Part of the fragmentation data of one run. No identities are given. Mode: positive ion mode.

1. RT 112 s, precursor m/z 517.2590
59.065:13 104.111:13 119.087:40 328.290:18 383.185:15 457.277:19 457.297:45 458.288:100 458.311:30 500.312:36

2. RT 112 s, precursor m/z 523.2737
59.062:16 104.108:1 184.071:8 185.077:3 343.192:3 463.138:2 463.274:3 463.309:2 505.345:5 523.268:100

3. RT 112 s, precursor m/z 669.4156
272.260:2 391.269:2 441.263:2 596.262:4 609.296:3 609.325:7 609.464:5 652.304:6 652.347:11 669.421:100

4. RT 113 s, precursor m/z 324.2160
149.023:48 205.084:24 223.115:5 279.087:7 279.160:53 289.165:14 306.283:4 307.223:7 307.268:6 324.216:100

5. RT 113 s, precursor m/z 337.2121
59.063:100 89.062:3 151.096:13 152.100:7 170.162:3 254.150:2 279.096:4 319.202:5 320.289:16 337.213:54

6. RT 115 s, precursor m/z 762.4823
254.249:22 272.258:100 435.174:6 532.326:1 577.517:10

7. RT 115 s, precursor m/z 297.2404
121.027:3 122.031:3 149.023:100 150.026:88 205.089:10 206.088:25 279.229:2 280.162:42 280.263:6 297.240:35

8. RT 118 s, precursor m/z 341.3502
59.062:2 85.101:1 152.063:1 228.098:1 265.061:2 296.295:84 301.141:10 309.248:2 323.292:1 341.353:100

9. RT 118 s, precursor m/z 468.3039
89.061:4 133.085:7 177.114:6 283.175:40 296.296:6 327.289:53 407.252:6 450.297:16 451.362:17 468.307:100

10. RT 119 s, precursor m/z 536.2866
183.042:9 184.072:12 229.000:23 265.250:10 339.287:13 357.300:32 415.193:45 435.172:100 476.244:54 491.226:20

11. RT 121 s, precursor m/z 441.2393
59.063:2 242.159:2 287.299:2 367.196:2 383.313:2 398.278:2 423.303:4 423.352:2 424.363:5 441.242:100

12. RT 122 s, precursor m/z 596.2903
88.113:23 415.196:6 476.247:18 499.084:2 509.381:5 536.207:2 536.263:10 536.292:5 579.182:2 596.291:100

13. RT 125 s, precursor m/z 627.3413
59.062:1 97.077:32 119.083:1 139.127:4 301.133:4 349.226:2 523.233:7 531.279:4 610.346:3 627.348:100

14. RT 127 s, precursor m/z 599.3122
69.046:8 119.084:10 133.064:4 219.174:7 263.130:4 397.201:7 411.172:3 470.227:4 531.274:62 599.310:100

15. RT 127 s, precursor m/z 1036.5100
119.085:3 263.131:1 307.112:2 397.199:5 411.181:2 531.272:100 532.277:2 547.266:1 548.301:43 1036.509:36

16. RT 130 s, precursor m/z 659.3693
87.055:10 128.085:3 129.101:52 129.140:12 403.264:2 558.462:3 599.426:5 624.441:4 641.396:6 659.366:100

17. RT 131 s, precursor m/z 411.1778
133.065:37 308.152:6 310.169:100 310.248:6 327.078:6 337.273:10 351.198:18 351.231:10 379.282:8 411.181:77

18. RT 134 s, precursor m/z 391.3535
57.073:2 59.062:19 71.087:3 113.131:2 149.022:100 167.033:12 261.151:4 279.157:8 310.163:3 391.350:59

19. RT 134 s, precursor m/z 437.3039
59.063:3 261.046:3 295.195:98 336.219:11 355.218:11 355.252:4 377.128:10 377.196:71 396.270:4 437.305:100

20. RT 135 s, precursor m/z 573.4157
261.042:2 295.193:1 301.141:1 317.186:1 317.267:2 453.188:16 513.104:1 513.256:1 514.312:2 573.416:100

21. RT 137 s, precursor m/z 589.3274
59.063:11 311.256:2 531.285:1 587.452:1 589.329:100

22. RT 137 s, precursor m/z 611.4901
294.264:1 295.195:100 313.206:1 333.281:1 355.218:7 426.332:1 524.375:7 551.303:1 551.436:95 576.457:1

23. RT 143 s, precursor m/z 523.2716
59.063:13 235.145:2 331.148:3 365.262:2 403.213:46 463.127:3 463.218:4 463.243:2 463.310:15 523.272:100

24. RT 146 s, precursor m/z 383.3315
107.050:1 157.103:1 301.140:12 321.216:2 322.210:1 323.215:12 342.182:3 342.198:1 365.310:2 383.328:100

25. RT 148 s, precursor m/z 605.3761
59.064:2 301.142:52 304.913:3 321.208:23 322.216:27 323.198:6 323.215:24 327.230:100 544.208:20 605.376:74

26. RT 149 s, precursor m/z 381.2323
289.249:2 321.209:100 322.212:2 339.224:1 340.187:3 381.231:11

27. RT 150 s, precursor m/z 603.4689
321.208:100 543.315:2 568.407:1 603.462:76

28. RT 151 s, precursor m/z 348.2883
57.073:3 71.087:3 85.102:2 95.086:3 109.101:2 239.235:23 257.249:5 313.274:100 331.284:49 348.290:27

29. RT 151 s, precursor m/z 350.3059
151.098:3 239.236:2 240.242:2 241.239:3 259.254:3 313.277:3 314.272:3 315.280:32 333.291:21 350.305:100

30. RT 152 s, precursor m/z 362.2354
259.204:4 277.219:4 309.237:4 321.211:100 327.248:6 327.262:7 327.319:6 345.264:10 345.297:6 345.332:3

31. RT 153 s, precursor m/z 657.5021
327.226:5 528.190:4 581.247:5 582.250:5 583.247:10 584.252:31 637.304:14 638.307:14 639.313:4 640.314:100

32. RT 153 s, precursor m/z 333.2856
81.070:7 149.060:12 151.026:8 241.239:15 250.149:6 298.277:14 315.283:100 316.263:36 316.286:15 333.289:75

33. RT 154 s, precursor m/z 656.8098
527.187:11 581.241:29 582.248:11 583.245:41 584.250:26 637.306:73 638.310:11 639.311:100 640.315:100 656.812:22

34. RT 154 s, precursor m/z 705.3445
69.046:12 219.176:1 427.282:1 520.399:1 644.306:2 645.313:12 645.374:1 645.490:2 659.293:5 705.343:100

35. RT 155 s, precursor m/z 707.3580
69.045:3 71.062:13 377.120:2 377.244:17 377.302:2 637.330:3 647.186:4 647.428:3 647.495:3 707.356:100

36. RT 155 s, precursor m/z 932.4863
279.160:2 525.174:1 581.242:13 637.306:100 654.331:52 932.482:15

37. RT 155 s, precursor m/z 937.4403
301.141:38 583.381:2 637.311:3 638.309:2 659.289:97 934.488:1 937.438:100

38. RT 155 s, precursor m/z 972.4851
525.179:2 581.242:16 582.244:2 637.306:100 638.310:21 654.332:33 655.332:7 972.481:20

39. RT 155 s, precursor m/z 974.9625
581.240:16 637.306:100 638.306:25 639.318:3 654.332:24 655.339:4 659.289:77 660.288:18 966.445:4 974.961:58

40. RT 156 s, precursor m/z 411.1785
59.062:31 133.068:100 197.128:76 269.221:30 309.207:41 393.306:27 393.355:73 394.297:73 394.349:71 394.366:67

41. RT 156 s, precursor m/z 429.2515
191.017:2 279.195:2 294.258:1 295.194:88 309.211:9 369.232:18 394.331:1 394.364:1 412.181:3 429.250:100

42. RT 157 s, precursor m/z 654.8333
337.023:4 393.087:4 394.090:2 469.117:2 525.180:11 526.184:9 581.244:33 582.246:33 637.307:54 638.309:100

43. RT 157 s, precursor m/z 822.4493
581.243:16 637.306:80 638.308:49 654.327:18 655.341:12 656.801:12 657.314:24 659.287:100 660.293:75 661.301:13

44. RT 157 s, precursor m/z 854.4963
525.181:1 581.244:12 637.305:100 638.311:15 654.330:52 654.835:3 655.340:9 794.321:1

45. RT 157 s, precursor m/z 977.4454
638.301:1 640.317:2 655.318:1 659.289:100 659.792:2 660.292:16 977.438:52

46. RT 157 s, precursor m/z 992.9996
356.347:12 581.248:18 637.304:84 638.301:12 654.331:32 659.287:10 662.294:10 695.360:100 696.365:27 993.004:39

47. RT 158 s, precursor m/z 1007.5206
369.299:12 370.300:12 581.247:16 637.305:100 638.306:13 654.336:25 724.414:75 725.412:17 947.516:7 1007.534:20

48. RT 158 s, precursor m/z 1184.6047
119.086:3 263.128:1 307.118:2 397.200:5 411.181:3 531.275:100 548.302:13 637.306:8 654.327:3 1184.604:49

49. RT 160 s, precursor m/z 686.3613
181.027:1 313.116:2 369.185:4 391.281:1 408.304:1 557.207:4 613.262:11 645.327:4 669.329:100 686.361:18

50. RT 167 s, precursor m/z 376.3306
247.242:7 248.247:6 249.247:15 265.255:12 266.256:15 267.261:36 285.272:8 339.292:7 341.296:100 359.307:98

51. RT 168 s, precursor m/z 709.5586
353.264:93 379.282:100 385.260:4 430.304:6 431.293:11 518.382:9 594.518:17 649.426:6 649.447:8 649.472:7

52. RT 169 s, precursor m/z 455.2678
59.062:1 305.194:1 320.198:1 321.211:100 395.248:23 414.274:2 437.278:1 455.267:77

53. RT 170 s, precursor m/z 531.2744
119.085:40 133.064:7 135.079:1 235.148:2 243.100:1 263.128:7 307.119:4 397.200:12 411.180:7 531.275:100

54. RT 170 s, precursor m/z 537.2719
211.019:7 213.004:7 274.994:5 403.195:5 403.216:21 477.248:100 481.155:18 481.181:4 496.299:4 537.266:42

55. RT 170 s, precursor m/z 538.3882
104.105:3 184.072:10 283.256:4 404.214:5 478.250:20 482.160:5 497.268:3 520.370:9 521.380:6 538.386:100

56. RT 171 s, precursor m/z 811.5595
321.211:28 395.248:21 455.209:1 455.268:76 659.485:11 751.500:2 751.543:17 751.594:2 794.550:3 811.554:100

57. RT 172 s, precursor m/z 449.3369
59.063:38 171.107:4 171.151:2 333.295:2 363.298:6 389.340:3 413.349:7 413.387:3 432.326:3 449.337:100

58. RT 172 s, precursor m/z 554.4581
207.030:12 223.063:26 267.001:20 281.052:18 355.069:70 371.099:100 420.187:14 537.155:9 537.437:28 554.461:92

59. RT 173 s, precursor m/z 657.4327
301.100:2 301.141:100 379.284:33 597.227:1 640.316:2 640.372:2

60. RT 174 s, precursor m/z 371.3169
59.063:50 88.113:5 129.054:6 267.000:14 268.972:5 325.332:23 326.332:100 353.302:7 354.342:7 355.068:14

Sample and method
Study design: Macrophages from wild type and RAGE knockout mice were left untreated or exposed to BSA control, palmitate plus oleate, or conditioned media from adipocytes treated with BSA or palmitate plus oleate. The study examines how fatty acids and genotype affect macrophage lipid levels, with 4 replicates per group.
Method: QTOF positive mode
Run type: pooled QC
Study: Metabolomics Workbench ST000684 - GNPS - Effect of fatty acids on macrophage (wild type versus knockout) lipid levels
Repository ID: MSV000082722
